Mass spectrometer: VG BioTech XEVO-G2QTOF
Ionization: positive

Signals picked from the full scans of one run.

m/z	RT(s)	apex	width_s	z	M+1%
549.202	344	2.6e2	2	-	-
130.968	344	2.1e2	3	-	-
153.131	344	1.5e2	3	-	-
239.164	344	1.5e2	2	-	-
209.150	344	1.3e2	1	-	-
494.188	344	1.2e2	3	-	-
325.085	344	1.1e2	2	-	-
606.249	344	1.8e2	2	-	-
128.953	344	1.4e2	2	-	-
565.211	344	1.2e2	2	-	-
184.987	345	1.4e2	2	-	-
433.170	345	1.2e2	3	-	-
607.258	345	1.1e2	5	-	-
182.984	345	1.5e2	5	-	-
182.962	345	1.5e2	1	-	-
141.088	345	1.0e2	1	-	-
485.198	345	1.5e2	1	-	-
549.209	345	3.2e2	2	-	-
690.218	345	3.1e2	2	-	-
111.521	345	1.5e2	2	-	-
112.017	346	3.4e2	6	-	-
139.987	346	1.2e2	2	-	-
421.237	346	2.0e2	6	-	-
110.020	346	3.3e2	5	-	-
614.236	346	1.3e2	6	-	-
169.973	347	2.0e2	4	-	-
579.197	347	1.7e2	5	-	-
582.240	347	1.6e2	3	-	-
188.956	349	1.6e2	7	-	-
171.996	349	1.1e2	5	-	-
147.928	349	1.0e2	13	-	-
432.229	349	3.1e2	4	-	-
199.990	349	1.6e2	5	-	-
153.128	349	1.7e2	14	-	-
632.295	350	1.3e2	7	-	-
1140.349	351	2.1e2	7	-	-
651.208	351	1.6e2	8	-	-
614.258	351	1.3e2	11	-	-
157.121	352	1.3e2	10	-	-
1021.376	353	3.5e2	4	1	101
1218.339	353	2.8e2	5	-	-
493.184	353	2.7e2	6	-	-
745.132	353	2.6e2	9	-	-
1141.354	353	2.5e2	4	-	-
1040.406	353	2.4e2	7	-	-
509.188	353	1.9e2	9	-	-
591.155	353	1.4e2	6	-	-
565.214	353	1.1e2	8	-	-
746.144	354	2.2e2	5	-	-
509.177	354	2.1e2	8	-	-
486.219	354	1.5e2	5	-	-
197.155	354	1.2e2	11	-	-
747.169	354	1.1e2	8	-	-
612.180	355	3.2e2	8	-	-
745.145	355	2.9e2	8	-	-
721.120	355	2.5e2	7	-	-
223.168	355	1.8e2	8	-	-
169.123	355	1.4e2	8	-	-
643.385	357	1.6e2	3	-	-
203.180	357	1.1e2	5	-	-
185.153	357	1.1e2	4	-	-
909.450	358	2.3e2	2	-	-
130.969	358	1.6e2	3	-	-
564.210	358	1.2e2	7	-	-
90.508	358	1.1e2	2	-	-
545.183	358	2.8e2	4	1	36
90.505	358	1.8e2	3	-	-
293.214	358	1.0e2	5	-	-
153.127	359	1.6e2	10	-	-
169.972	359	1.5e2	2	-	-
223.991	359	1.1e2	2	-	-
163.039	359	2.5e2	6	-	-
199.986	359	1.1e2	2	-	-
662.261	360	2.2e2	4	-	-
184.989	360	1.0e2	3	-	-
447.211	360	1.4e2	3	-	-
511.215	360	1.2e2	3	-	-
154.989	360	1.3e2	3	-	-
492.163	361	1.5e2	3	-	-
483.210	361	2.3e2	3	-	-
111.522	361	1.5e2	3	-	-
565.208	361	1.4e2	4	-	-
184.979	361	1.0e2	3	-	-
565.147	362	3.4e2	4	-	-
565.135	362	2.1e2	3	-	-
449.109	362	1.4e2	3	-	-
158.005	362	1.0e2	2	-	-
564.197	362	2.6e2	4	-	-
295.228	362	1.4e2	2	-	-
610.183	362	1.3e2	2	-	-
171.991	362	1.2e2	4	-	-
566.143	362	1.9e2	1	-	-
511.196	362	1.7e2	2	-	-
149.929	362	1.2e2	10	-	-
139.988	363	1.2e2	2	-	-
1082.876	363	2.7e2	1	-	-
169.121	363	1.7e2	2	-	-
158.001	363	1.4e2	1	-	-
149.933	363	1.4e2	1	-	-
239.165	363	1.1e2	2	-	-
186.955	363	2.2e2	6	-	-
449.103	363	1.9e2	2	-	-
610.164	363	1.7e2	2	-	-
225.147	363	1.4e2	2	-	-
510.194	363	2.2e2	1	-	-
1082.465	363	2.1e2	2	-	-
1263.363	364	1.3e2	2	-	-
154.989	364	1.2e2	2	-	-
547.199	364	1.1e2	2	-	-
90.505	365	2.2e2	3	-	-
624.201	365	2.2e2	2	-	-
503.213	365	1.7e2	1	-	-
147.932	365	1.4e2	2	-	-
141.957	365	1.3e2	2	-	-
131.533	365	1.5e2	1	-	-
1263.048	365	1.4e2	3	-	-
156.990	365	1.2e2	5	-	-
169.978	365	3.2e2	4	-	-
609.160	365	3.0e2	4	-	-
184.983	365	2.3e2	3	-	-
182.985	365	2.0e2	5	-	-
188.959	365	1.4e2	2	-	-
139.110	365	1.4e2	3	-	-
113.019	365	1.2e2	1	-	-
225.148	365	1.2e2	3	-	-
157.124	365	1.5e2	3	-	-
139.985	365	1.5e2	2	-	-
251.138	365	1.4e2	2	-	-
130.049	365	1.4e2	2	-	-
1082.748	365	1.3e2	3	-	-
111.521	367	1.9e2	3	-	-
1082.896	367	1.3e2	2	-	-
483.217	367	1.1e2	4	-	-
295.222	367	1.0e2	3	-	-
171.146	367	1.2e2	3	-	-
149.931	367	1.1e2	3	-	-
503.207	367	1.4e2	3	-	-
128.950	367	2.6e2	4	-	-
148.059	368	1.1e2	1	-	-
547.200	368	1.1e2	1	-	-
89.508	368	1.8e2	2	-	-
224.166	368	1.6e2	1	-	-
141.983	368	1.4e2	2	-	-
190.960	368	1.1e2	2	-	-
130.007	368	1.1e2	7	-	-
186.954	368	2.8e2	6	-	-
171.993	368	1.7e2	2	-	-
223.987	368	1.9e2	1	-	-
449.102	368	1.5e2	1	-	-
400.357	368	3.3e2	2	-	-
184.987	368	2.8e2	4	-	-
609.167	369	2.2e2	3	-	-
532.258	369	1.8e2	1	-	-
553.184	369	1.7e2	2	-	-
158.002	369	1.7e2	2	-	-
497.229	369	1.4e2	1	-	-
634.313	369	1.0e2	2	-	-
213.144	369	1.8e2	1	-	-
139.988	369	1.5e2	1	-	-
169.976	369	2.7e2	2	-	-
169.123	369	1.5e2	2	-	-
113.016	369	1.3e2	3	-	-
628.258	369	1.2e2	1	-	-
130.966	369	2.7e2	8	-	-
182.986	369	2.6e2	2	-	-
154.992	369	1.9e2	2	-	-
553.195	369	1.8e2	2	-	-
497.221	369	2.0e2	3	-	-
560.284	369	2.0e2	1	-	-
181.123	369	1.1e2	1	-	-
497.212	370	2.0e2	2	-	-
153.126	370	2.4e2	7	-	-
532.251	370	3.5e2	2	-	-
295.225	370	1.9e2	3	-	-
560.282	370	1.8e2	1	-	-
156.993	370	1.5e2	2	-	-
154.988	371	2.1e2	2	-	-
128.948	371	1.7e2	3	-	-
511.188	371	2.6e2	2	-	-
128.952	371	1.8e2	4	-	-
515.232	371	1.8e2	2	-	-
89.506	371	1.5e2	1	-	-
171.991	371	1.6e2	2	-	-
171.146	371	1.1e2	2	-	-
223.166	371	1.6e2	2	-	-
147.930	372	1.3e2	2	-	-
1082.721	372	1.2e2	2	-	-
167.011	372	1.1e2	4	-	-
188.957	372	1.3e2	3	-	-
197.154	372	1.2e2	1	-	-
689.346	372	1.2e2	1	-	-
546.238	372	1.1e2	1	-	-
102.034	372	2.2e2	2	-	-
186.983	372	1.4e2	1	-	-
223.991	372	1.2e2	1	-	-
209.151	372	1.7e2	2	-	-
169.982	372	1.3e2	3	-	-
541.213	372	1.1e2	0	-	-
441.293	372	1.3e2	2	-	-
239.165	372	1.2e2	2	-	-
